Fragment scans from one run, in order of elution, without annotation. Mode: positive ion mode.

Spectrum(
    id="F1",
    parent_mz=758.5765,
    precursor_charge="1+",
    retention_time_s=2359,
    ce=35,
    mz=np.array([281.2809, 340.9816, 354.8497, 428.9902, 466.4561, 467.3150, 478.3066, 494.3927, 496.4449, 502.6074, 504.1797, 522.0265, 549.5947, 554.9062, 572.8068, 573.8901, 596.2175, 598.2630, 615.3924, 616.1726, 619.0250, 628.1011, 633.0290, 660.0714, 677.7573, 680.8026, 697.3880, 735.3220, 740.4990]),
    height=np.array([24, 21, 38, 50, 36, 35, 88, 28, 28, 67, 27, 11, 100, 81, 51, 36, 10, 31, 35, 10, 51, 17, 32, 25, 43, 21, 37, 7, 60])
)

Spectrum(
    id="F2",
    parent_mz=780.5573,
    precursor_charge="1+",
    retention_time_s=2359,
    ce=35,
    mz=np.array([307.3425, 340.3926, 395.9741, 500.2159, 501.2480, 502.5888, 513.1874, 518.3954, 519.2480, 520.4460, 548.6646, 583.1454, 597.5595, 600.7654, 652.3044, 682.3160, 697.0661, 697.8455, 714.3836, 721.1694, 721.8378, 752.5301, 762.4178]),
    height=np.array([13, 41, 18, 78, 59, 79, 14, 29, 13, 94, 72, 15, 18, 22, 100, 20, 57, 36, 19, 33, 26, 28, 66])
)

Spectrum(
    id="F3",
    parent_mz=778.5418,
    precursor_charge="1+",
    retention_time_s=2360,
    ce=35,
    mz=np.array([270.0674, 466.4185, 478.5245, 500.3000, 504.2305, 518.3006, 536.9036, 539.0073, 551.1747, 553.5725, 554.1746, 577.3286, 595.4532, 606.4494, 635.6130, 641.3959, 678.2579, 700.5480, 703.5020, 718.9809, 735.0391, 735.7415, 746.9955]),
    height=np.array([28, 14, 11, 91, 21, 100, 24, 5, 20, 39, 35, 10, 47, 12, 31, 27, 7, 45, 14, 20, 6, 6, 8])
)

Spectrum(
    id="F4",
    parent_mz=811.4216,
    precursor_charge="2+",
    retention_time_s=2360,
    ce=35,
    mz=np.array([666.5117, 680.2623, 680.8723, 722.9760, 736.8133, 737.5634, 788.5902, 793.6470, 1065.4584, 1066.4365, 1164.4611, 1165.5042, 1166.4860, 1222.5847]),
    height=np.array([12, 47, 11, 21, 100, 28, 24, 11, 4, 7, 10, 22, 9, 8])
)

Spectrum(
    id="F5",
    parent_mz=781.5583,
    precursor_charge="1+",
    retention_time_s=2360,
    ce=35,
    mz=np.array([301.1215, 321.0927, 483.5073, 489.1328, 500.3481, 501.2915, 502.3528, 503.3700, 518.2819, 518.9993, 519.7599, 520.4111, 548.6308, 556.3835, 561.9593, 572.3893, 574.8607, 582.4575, 598.5311, 651.4822, 665.4625, 681.1441, 698.3975, 722.4995, 724.7856, 725.9188, 735.6260, 745.3873, 763.4246]),
    height=np.array([16, 5, 37, 11, 23, 13, 72, 58, 41, 9, 15, 9, 42, 11, 7, 11, 26, 15, 98, 14, 12, 29, 17, 39, 9, 6, 8, 15, 100])
)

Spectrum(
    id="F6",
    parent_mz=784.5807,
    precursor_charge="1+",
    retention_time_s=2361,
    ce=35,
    mz=np.array([271.2237, 297.2531, 375.2134, 447.7761, 479.5596, 483.9440, 500.2284, 502.5510, 503.5041, 504.4271, 520.3482, 521.4086, 522.4834, 524.5538, 558.4781, 575.7086, 580.4899, 599.3489, 600.1010, 601.6122, 604.3106, 609.2235, 622.3417, 642.7458, 643.4372, 653.3409, 656.0075, 686.4565, 694.2665, 725.4298, 735.4199, 738.1374, 757.2291, 766.5067, 767.4255]),
    height=np.array([14, 5, 32, 13, 7, 4, 32, 5, 94, 100, 5, 16, 50, 4, 7, 14, 23, 95, 7, 6, 24, 10, 29, 49, 42, 17, 21, 15, 21, 13, 8, 16, 8, 18, 37])
)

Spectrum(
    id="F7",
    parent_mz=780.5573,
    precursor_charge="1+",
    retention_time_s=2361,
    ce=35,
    mz=np.array([389.2933, 470.1578, 500.5944, 501.5938, 519.4123, 520.3594, 590.4901, 618.0729, 629.3300, 634.4037, 653.7023, 682.5208, 696.5974, 699.2910, 721.5845, 730.4781, 739.3082, 762.4197]),
    height=np.array([20, 10, 21, 54, 33, 100, 47, 83, 24, 12, 23, 47, 39, 22, 33, 34, 28, 70])
)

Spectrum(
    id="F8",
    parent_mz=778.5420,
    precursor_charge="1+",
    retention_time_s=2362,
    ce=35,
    mz=np.array([285.3491, 499.9366, 500.5887, 502.4567, 504.3130, 518.4297, 553.3375, 595.4794, 637.2682, 664.7345, 669.9001, 730.3785, 753.9932, 757.6884, 759.6835, 760.5372]),
    height=np.array([5, 18, 100, 11, 8, 42, 30, 17, 19, 11, 7, 5, 15, 5, 11, 8])
)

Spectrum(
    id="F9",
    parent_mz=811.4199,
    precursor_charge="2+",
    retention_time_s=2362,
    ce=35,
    mz=np.array([666.2542, 680.2427, 680.8846, 722.7962, 728.0225, 736.8830, 737.8990, 788.2943, 789.0900, 793.9200, 1066.5181, 1164.5121, 1165.5106, 1166.5159, 1221.5809, 1222.5739]),
    height=np.array([12, 38, 10, 11, 5, 100, 4, 17, 6, 5, 5, 8, 17, 5, 4, 6])
)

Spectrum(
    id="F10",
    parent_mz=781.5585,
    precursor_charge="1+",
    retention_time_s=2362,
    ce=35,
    mz=np.array([244.0396, 395.3983, 396.4448, 444.3378, 459.2798, 467.4153, 471.4397, 472.7632, 479.3308, 494.4050, 500.3178, 501.2692, 502.6525, 503.5012, 518.5219, 519.8267, 520.7303, 521.6599, 549.4526, 573.4921, 580.2120, 597.3913, 598.5870, 618.8504, 625.5549, 643.0134, 663.9100, 671.2987, 672.7394, 683.4689, 698.4379, 721.4300, 722.4976, 752.0480, 762.8510, 763.5090]),
    height=np.array([23, 24, 14, 18, 15, 9, 17, 20, 13, 12, 96, 20, 75, 42, 57, 63, 68, 41, 39, 14, 40, 26, 40, 45, 24, 16, 17, 19, 20, 100, 22, 75, 16, 31, 68, 33])
)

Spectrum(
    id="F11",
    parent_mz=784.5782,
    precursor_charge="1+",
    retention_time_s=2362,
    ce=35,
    mz=np.array([385.0617, 500.5367, 502.1425, 503.6143, 504.4446, 520.6835, 521.5698, 540.3472, 553.4781, 560.1529, 599.0975, 599.7263, 611.9816, 622.5754, 643.6083, 646.2078, 647.4826, 654.1490, 668.4728, 686.6430, 699.0248, 724.5511, 728.2670, 733.4897, 735.6262, 742.4818, 765.8122, 767.1339, 774.9863]),
    height=np.array([5, 11, 18, 54, 6, 41, 14, 8, 65, 7, 36, 11, 8, 27, 100, 9, 6, 9, 4, 22, 8, 8, 6, 5, 7, 14, 78, 8, 26])
)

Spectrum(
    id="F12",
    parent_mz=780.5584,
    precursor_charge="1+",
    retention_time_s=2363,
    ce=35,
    mz=np.array([265.2816, 336.6781, 461.0529, 470.3987, 500.4281, 501.3029, 502.5391, 518.3215, 520.5576, 584.5637, 590.1129, 597.5909, 618.2191, 648.5543, 662.3038, 697.6330, 704.2781, 721.2274, 735.3615, 736.5708, 747.6730, 762.2029, 763.9638]),
    height=np.array([26, 9, 27, 14, 100, 74, 99, 21, 81, 30, 4, 50, 24, 10, 5, 7, 13, 48, 26, 7, 7, 15, 22])
)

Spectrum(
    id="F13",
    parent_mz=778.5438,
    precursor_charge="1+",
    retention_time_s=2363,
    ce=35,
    mz=np.array([313.1922, 352.3304, 476.5837, 500.4709, 502.5574, 518.2933, 553.4100, 554.1196, 560.4367, 566.4404, 590.3107, 592.0820, 592.9991, 637.3066, 650.7465, 703.3045, 715.3210, 741.1642, 746.6387, 758.9071, 760.5250, 769.3152]),
    height=np.array([28, 6, 14, 100, 10, 79, 38, 40, 11, 14, 19, 8, 6, 6, 16, 16, 10, 21, 17, 8, 12, 20])
)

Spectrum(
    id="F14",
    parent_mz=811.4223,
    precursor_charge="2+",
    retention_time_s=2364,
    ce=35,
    mz=np.array([666.2291, 680.2184, 680.9152, 722.7932, 723.5717, 728.1346, 736.7650, 737.4714, 788.3911, 789.2017, 793.8647, 802.1147, 995.4642, 1065.4949, 1066.4585, 1164.4930, 1165.5537, 1166.5095, 1222.4771]),
    height=np.array([11, 50, 21, 16, 4, 8, 100, 35, 21, 5, 13, 5, 4, 4, 8, 8, 20, 8, 6])
)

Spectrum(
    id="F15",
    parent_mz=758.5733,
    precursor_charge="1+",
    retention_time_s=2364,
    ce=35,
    mz=np.array([294.1815, 331.3944, 355.4214, 357.0871, 419.2814, 476.1926, 478.4274, 494.1929, 496.3485, 502.4315, 504.4700, 522.2224, 575.4239, 576.4504, 577.2336, 597.5417, 602.5497, 617.7249, 638.1698, 655.4059, 660.4062, 685.0667, 705.1167, 722.0726, 740.6204, 741.3005]),
    height=np.array([11, 4, 19, 6, 18, 61, 37, 56, 100, 55, 14, 14, 53, 26, 9, 18, 29, 28, 9, 27, 48, 14, 30, 8, 78, 42])
)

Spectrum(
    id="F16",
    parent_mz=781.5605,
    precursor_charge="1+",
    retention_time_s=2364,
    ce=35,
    mz=np.array([385.2292, 446.9629, 449.2190, 478.6881, 485.1710, 499.1219, 500.4947, 501.4696, 502.3077, 503.5034, 518.2142, 519.3275, 520.3009, 521.2393, 539.0375, 560.4235, 571.8339, 573.3740, 596.5685, 598.5164, 605.1215, 642.3441, 647.9872, 665.8951, 675.2966, 681.4783, 683.3907, 698.3776, 705.4413, 721.6062, 722.3140, 763.3114]),
    height=np.array([7, 26, 34, 13, 8, 6, 43, 74, 94, 28, 81, 68, 51, 48, 16, 5, 8, 13, 29, 32, 19, 37, 11, 19, 22, 29, 100, 37, 13, 18, 40, 92])
)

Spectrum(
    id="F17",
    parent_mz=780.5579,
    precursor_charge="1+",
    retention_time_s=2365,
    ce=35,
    mz=np.array([348.1688, 443.9931, 455.4565, 500.3898, 502.0576, 502.6813, 518.2291, 519.6819, 520.4014, 522.2838, 547.9529, 560.1119, 595.2996, 597.3712, 599.2278, 641.4750, 653.8235, 663.4625, 697.4173, 711.5220, 720.4489, 721.3965, 750.1500, 756.5374, 762.3383]),
    height=np.array([7, 7, 31, 30, 16, 30, 17, 49, 27, 10, 100, 7, 8, 22, 8, 42, 11, 24, 35, 9, 13, 39, 15, 43, 42])
)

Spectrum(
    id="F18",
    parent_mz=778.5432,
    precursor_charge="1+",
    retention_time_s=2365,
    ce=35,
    mz=np.array([472.3976, 500.5532, 518.2996, 537.2198, 548.3253, 553.5317, 644.4019, 659.9315, 666.5588, 746.4614, 760.5287]),
    height=np.array([7, 100, 50, 5, 7, 22, 7, 8, 5, 21, 4])
)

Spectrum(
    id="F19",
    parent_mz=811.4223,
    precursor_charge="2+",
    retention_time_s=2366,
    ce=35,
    mz=np.array([666.2126, 666.9930, 680.2587, 680.9740, 722.7514, 723.4418, 728.1670, 736.7708, 737.5009, 788.3007, 789.0480, 793.5705, 802.0978, 1065.4885, 1066.4513, 1164.5984, 1165.5911, 1166.5991, 1222.4778]),
    height=np.array([13, 6, 49, 16, 16, 5, 5, 100, 31, 16, 9, 10, 4, 4, 6, 10, 16, 4, 8])
)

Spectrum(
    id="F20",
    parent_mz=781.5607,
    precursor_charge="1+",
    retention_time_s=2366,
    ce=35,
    mz=np.array([425.4627, 443.9856, 453.2706, 455.2227, 464.2569, 477.8679, 491.2615, 500.2025, 501.5612, 502.6804, 503.4625, 518.1090, 519.4167, 520.2955, 521.3480, 537.1647, 545.4271, 549.6441, 571.8649, 597.1776, 598.7470, 640.3780, 652.2953, 658.4680, 668.6974, 670.4146, 681.5212, 683.6805, 696.3010, 702.7449, 721.2016, 722.5977, 746.2767, 749.7990, 761.7952, 763.0938]),
    height=np.array([28, 7, 11, 63, 8, 10, 18, 10, 19, 100, 19, 11, 15, 49, 29, 6, 7, 54, 31, 6, 8, 29, 8, 7, 20, 13, 17, 19, 8, 10, 20, 40, 17, 14, 10, 35])
)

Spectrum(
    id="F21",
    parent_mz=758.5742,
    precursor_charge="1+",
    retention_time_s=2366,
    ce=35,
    mz=np.array([448.4672, 455.0513, 476.4810, 478.3621, 480.3936, 487.2960, 494.5527, 496.5005, 502.3672, 503.1196, 504.4174, 522.4453, 573.4701, 575.6280, 617.4699, 645.5441, 677.7120, 725.3592, 740.5474]),
    height=np.array([5, 47, 20, 39, 9, 15, 12, 100, 78, 13, 10, 5, 47, 16, 5, 8, 4, 7, 18])
)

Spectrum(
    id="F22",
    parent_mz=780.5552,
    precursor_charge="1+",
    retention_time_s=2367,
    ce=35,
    mz=np.array([371.1115, 396.4019, 438.2297, 441.3865, 445.2816, 461.1225, 470.1024, 500.4164, 501.5673, 502.3510, 507.6086, 516.3459, 518.3108, 519.3696, 520.4454, 548.2131, 582.4942, 597.5046, 640.1335, 648.5386, 697.4183, 702.4334, 721.4549, 737.3449, 759.4070, 762.5023]),
    height=np.array([30, 20, 34, 10, 11, 56, 16, 97, 63, 57, 34, 52, 35, 44, 38, 100, 44, 28, 41, 35, 27, 11, 64, 12, 47, 24])
)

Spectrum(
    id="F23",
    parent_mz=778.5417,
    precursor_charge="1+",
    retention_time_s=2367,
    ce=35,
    mz=np.array([346.2673, 394.6746, 449.9895, 500.3010, 502.4142, 518.1929, 521.7721, 553.8381, 573.4369, 580.1695, 595.6176, 605.6888, 616.5843, 619.3674, 637.2591, 680.2562, 696.6450, 746.4245, 760.0025, 768.9283]),
    height=np.array([5, 6, 4, 100, 5, 24, 13, 17, 15, 9, 16, 10, 11, 5, 21, 9, 15, 24, 24, 35])
)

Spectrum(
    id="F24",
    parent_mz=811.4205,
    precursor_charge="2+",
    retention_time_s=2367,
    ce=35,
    mz=np.array([666.1628, 679.8257, 680.4436, 723.0367, 736.9168, 738.0013, 788.3569, 789.0602, 793.6842, 1066.4817, 1164.6187, 1165.4897, 1166.4653, 1222.5430]),
    height=np.array([13, 6, 38, 13, 100, 7, 14, 5, 10, 7, 6, 16, 5, 7])
)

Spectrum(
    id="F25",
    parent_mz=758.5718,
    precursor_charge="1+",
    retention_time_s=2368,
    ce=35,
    mz=np.array([319.2102, 341.1794, 377.0780, 445.3088, 453.1721, 471.8093, 481.7901, 494.2068, 496.3203, 501.5004, 502.4725, 516.0295, 520.4430, 559.3273, 573.4831, 575.0124, 587.4560, 599.5986, 603.3912, 608.6606, 617.6308, 628.7377, 635.3869, 646.4603, 650.0671, 660.5822, 697.1699, 722.5871, 729.7936, 732.6544, 740.6808]),
    height=np.array([6, 10, 4, 10, 12, 8, 7, 7, 27, 4, 100, 4, 15, 6, 40, 19, 12, 16, 6, 8, 37, 14, 17, 6, 4, 15, 15, 12, 5, 18, 30])
)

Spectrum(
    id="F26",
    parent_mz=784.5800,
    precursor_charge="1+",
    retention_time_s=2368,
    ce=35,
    mz=np.array([331.1907, 404.1429, 465.3208, 482.7651, 500.3015, 502.2587, 503.4374, 504.2649, 510.4809, 519.0956, 520.7898, 522.2294, 523.3151, 524.8355, 533.2823, 541.6072, 552.7791, 589.7429, 599.4437, 601.6498, 622.0586, 622.6855, 623.7439, 630.9125, 643.4915, 644.2833, 656.7151, 672.2244, 686.6092, 697.3260, 700.1512, 703.1975, 741.3897, 752.5349, 766.4266, 767.1439]),
    height=np.array([6, 4, 6, 14, 13, 35, 51, 11, 21, 6, 33, 8, 14, 14, 11, 10, 30, 20, 100, 9, 27, 44, 7, 6, 81, 6, 16, 43, 28, 12, 11, 17, 14, 5, 30, 21])
)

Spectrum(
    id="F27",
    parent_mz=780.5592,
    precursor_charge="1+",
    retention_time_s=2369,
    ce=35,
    mz=np.array([309.3688, 319.3636, 327.9646, 405.3631, 500.4736, 501.5385, 502.1762, 502.8179, 518.5543, 519.4224, 520.5366, 540.6013, 575.6016, 630.3939, 638.5180, 662.4300, 663.6946, 665.8089, 682.9010, 721.3106, 734.2729, 748.2561, 762.5677]),
    height=np.array([16, 18, 17, 29, 100, 25, 86, 27, 54, 61, 45, 27, 12, 7, 40, 31, 8, 8, 40, 15, 11, 33, 62])
)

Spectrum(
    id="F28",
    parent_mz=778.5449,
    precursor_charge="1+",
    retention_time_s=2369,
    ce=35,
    mz=np.array([237.1188, 317.2629, 357.3827, 363.7933, 443.1172, 472.9376, 500.2238, 518.1212, 553.7084, 554.4750, 595.7095, 598.6583, 606.3648, 638.0159, 669.2112, 677.2441, 678.2907, 735.3480, 746.2017, 760.0565]),
    height=np.array([16, 11, 10, 8, 5, 7, 100, 46, 55, 26, 11, 4, 7, 21, 11, 12, 7, 11, 7, 8])
)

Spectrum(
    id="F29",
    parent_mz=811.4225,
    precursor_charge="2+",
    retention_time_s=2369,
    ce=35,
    mz=np.array([666.3249, 680.2032, 680.8796, 722.7862, 723.5378, 728.0754, 736.7230, 737.4249, 788.5084, 793.7995, 802.1572, 995.4310, 1065.4128, 1066.4851, 1164.5306, 1165.5179, 1222.5289]),
    height=np.array([19, 53, 22, 16, 5, 7, 100, 43, 32, 17, 5, 4, 7, 8, 10, 26, 9])
)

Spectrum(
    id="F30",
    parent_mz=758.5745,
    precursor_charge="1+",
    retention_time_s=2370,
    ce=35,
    mz=np.array([244.2957, 281.2958, 327.0768, 342.1716, 349.1556, 354.7089, 436.9417, 453.2769, 455.4741, 476.5419, 478.4362, 494.3702, 496.3895, 499.1608, 501.0995, 502.3418, 507.4081, 515.2057, 522.4006, 561.4675, 573.7195, 596.2168, 599.3429, 617.2257, 660.6730, 696.9932, 725.7149, 728.6259, 730.5458, 738.2426, 740.7437]),
    height=np.array([16, 10, 19, 38, 30, 36, 25, 5, 12, 19, 60, 100, 70, 20, 44, 99, 12, 8, 15, 12, 32, 5, 7, 58, 31, 23, 34, 13, 8, 9, 10])
)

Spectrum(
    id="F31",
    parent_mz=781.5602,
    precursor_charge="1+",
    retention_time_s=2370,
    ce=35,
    mz=np.array([283.3180, 323.1512, 331.2665, 406.3005, 465.7440, 484.2054, 499.1522, 500.4799, 501.2505, 502.3163, 519.2457, 519.9575, 521.4680, 529.4318, 548.0493, 548.6835, 550.4684, 577.3803, 596.5895, 598.0295, 598.9050, 609.5678, 622.5823, 649.0721, 671.5554, 676.3735, 683.8279, 698.3286, 704.0136, 713.6960, 722.5711, 742.8737, 749.1263, 752.5276, 762.6829, 763.3867]),
    height=np.array([6, 6, 22, 5, 9, 16, 32, 14, 45, 62, 68, 14, 39, 12, 65, 85, 6, 32, 26, 16, 11, 12, 23, 15, 12, 23, 13, 10, 65, 19, 20, 22, 30, 22, 100, 54])
)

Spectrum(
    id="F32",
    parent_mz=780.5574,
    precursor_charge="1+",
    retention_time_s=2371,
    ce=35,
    mz=np.array([242.1288, 322.2146, 375.3885, 444.5464, 469.0554, 478.3303, 500.3967, 501.4530, 502.4041, 518.3950, 520.2884, 560.8699, 572.7172, 597.5151, 630.4580, 666.3960, 682.6085, 697.3039, 762.3655]),
    height=np.array([6, 7, 11, 6, 5, 6, 100, 18, 35, 12, 43, 13, 8, 17, 11, 11, 9, 9, 41])
)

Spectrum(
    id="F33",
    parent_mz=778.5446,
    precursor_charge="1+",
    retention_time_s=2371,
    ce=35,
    mz=np.array([271.2289, 320.9684, 441.3923, 455.1231, 456.3380, 486.0654, 500.3765, 504.4703, 518.3054, 536.6805, 542.1682, 553.8119, 554.8570, 575.2193, 606.3015, 619.5411, 640.3939, 678.6163, 680.6840, 710.7321, 726.3051, 733.5389, 746.3249, 760.4807, 761.3809]),
    height=np.array([10, 12, 10, 6, 11, 8, 100, 7, 49, 12, 12, 31, 41, 7, 6, 29, 4, 13, 5, 4, 4, 4, 12, 5, 8])
)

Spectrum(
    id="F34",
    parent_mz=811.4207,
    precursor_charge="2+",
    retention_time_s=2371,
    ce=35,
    mz=np.array([666.2438, 666.9355, 680.2546, 680.9560, 722.9097, 728.0853, 736.7868, 737.4780, 788.3571, 789.1690, 793.3672, 794.0754, 802.1475, 995.4719, 1065.4384, 1066.4290, 1164.4858, 1165.4623, 1166.4587, 1222.4922]),
    height=np.array([11, 5, 53, 14, 12, 4, 100, 33, 18, 7, 4, 8, 5, 5, 4, 8, 8, 19, 7, 7])
)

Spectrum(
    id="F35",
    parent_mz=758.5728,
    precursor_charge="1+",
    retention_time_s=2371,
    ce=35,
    mz=np.array([245.1718, 249.0350, 313.1642, 317.2263, 365.0449, 435.2673, 455.2632, 478.3943, 489.7017, 494.3373, 496.3164, 502.3747, 503.4498, 529.5138, 573.6323, 575.6303, 596.4001, 597.6571, 600.3608, 603.1524, 617.7814, 635.9594, 644.0544, 714.4152, 732.7253, 735.2917, 737.2089, 739.6245, 740.4056, 741.1160]),
    height=np.array([32, 5, 7, 12, 15, 6, 11, 43, 13, 13, 33, 100, 5, 8, 36, 70, 12, 4, 8, 12, 44, 5, 13, 11, 26, 26, 5, 8, 5, 13])
)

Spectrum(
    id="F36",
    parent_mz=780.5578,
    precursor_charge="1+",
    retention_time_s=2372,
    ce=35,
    mz=np.array([442.1720, 443.4832, 455.2509, 469.2028, 492.2434, 500.3489, 502.3783, 518.2911, 520.4952, 597.2874, 638.7632, 639.5087, 646.7306, 650.4592, 656.3761, 664.2886, 667.5557, 668.4797, 680.4105, 682.3457, 690.2786, 721.4948, 762.1940, 763.7944]),
    height=np.array([5, 17, 6, 4, 8, 100, 31, 23, 38, 11, 7, 4, 5, 4, 8, 9, 7, 12, 27, 5, 6, 33, 12, 9])
)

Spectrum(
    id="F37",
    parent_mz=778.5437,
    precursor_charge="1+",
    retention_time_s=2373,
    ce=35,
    mz=np.array([292.3434, 500.4506, 502.5649, 518.4349, 554.1551, 588.1880, 692.9180, 712.9641, 719.3308, 761.6008]),
    height=np.array([8, 100, 8, 35, 22, 7, 7, 7, 6, 4])
)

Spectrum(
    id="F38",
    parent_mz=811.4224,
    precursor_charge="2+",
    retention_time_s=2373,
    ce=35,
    mz=np.array([666.1908, 680.2547, 681.0153, 722.7505, 723.5930, 728.2009, 736.8093, 737.5292, 788.5558, 793.7856, 801.9492, 995.5223, 1065.4066, 1066.4844, 1164.6183, 1165.5962, 1166.5746, 1222.4886]),
    height=np.array([11, 43, 15, 10, 5, 4, 100, 22, 20, 10, 4, 5, 5, 7, 9, 17, 5, 7])
)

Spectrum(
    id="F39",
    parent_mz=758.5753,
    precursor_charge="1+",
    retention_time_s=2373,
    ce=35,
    mz=np.array([239.0264, 262.8586, 276.7569, 312.3759, 428.9760, 453.4360, 458.4865, 466.1422, 478.3541, 496.3425, 502.3132, 504.2920, 520.2585, 525.5472, 534.9206, 575.2121, 575.8210, 597.8109, 599.4081, 622.7040, 659.8273, 660.6837, 699.2609, 713.5333, 715.4023, 720.6873, 722.2730, 726.1931, 736.6022, 740.4527]),
    height=np.array([7, 6, 9, 6, 7, 25, 11, 8, 49, 100, 34, 15, 36, 13, 19, 8, 20, 10, 33, 30, 9, 46, 5, 18, 18, 19, 28, 13, 27, 5])
)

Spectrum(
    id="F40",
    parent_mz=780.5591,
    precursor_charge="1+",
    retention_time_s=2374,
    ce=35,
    mz=np.array([388.6761, 395.1164, 410.0904, 456.3234, 457.2682, 471.8951, 500.2800, 501.5168, 502.4107, 518.1794, 539.1472, 548.7130, 575.3825, 597.4472, 598.5434, 618.3343, 650.4296, 724.3930, 736.0917, 748.6704, 762.8082]),
    height=np.array([19, 8, 6, 19, 22, 5, 100, 5, 91, 8, 7, 30, 9, 13, 10, 9, 32, 9, 30, 12, 21])
)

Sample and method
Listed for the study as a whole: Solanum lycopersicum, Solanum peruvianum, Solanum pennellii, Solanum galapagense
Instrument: LTQ-FT (Thermo Fisher Scientific)
Sample: organism: Solanum lycopersicum; tissue: fruit; cultivar: Furikoma
Data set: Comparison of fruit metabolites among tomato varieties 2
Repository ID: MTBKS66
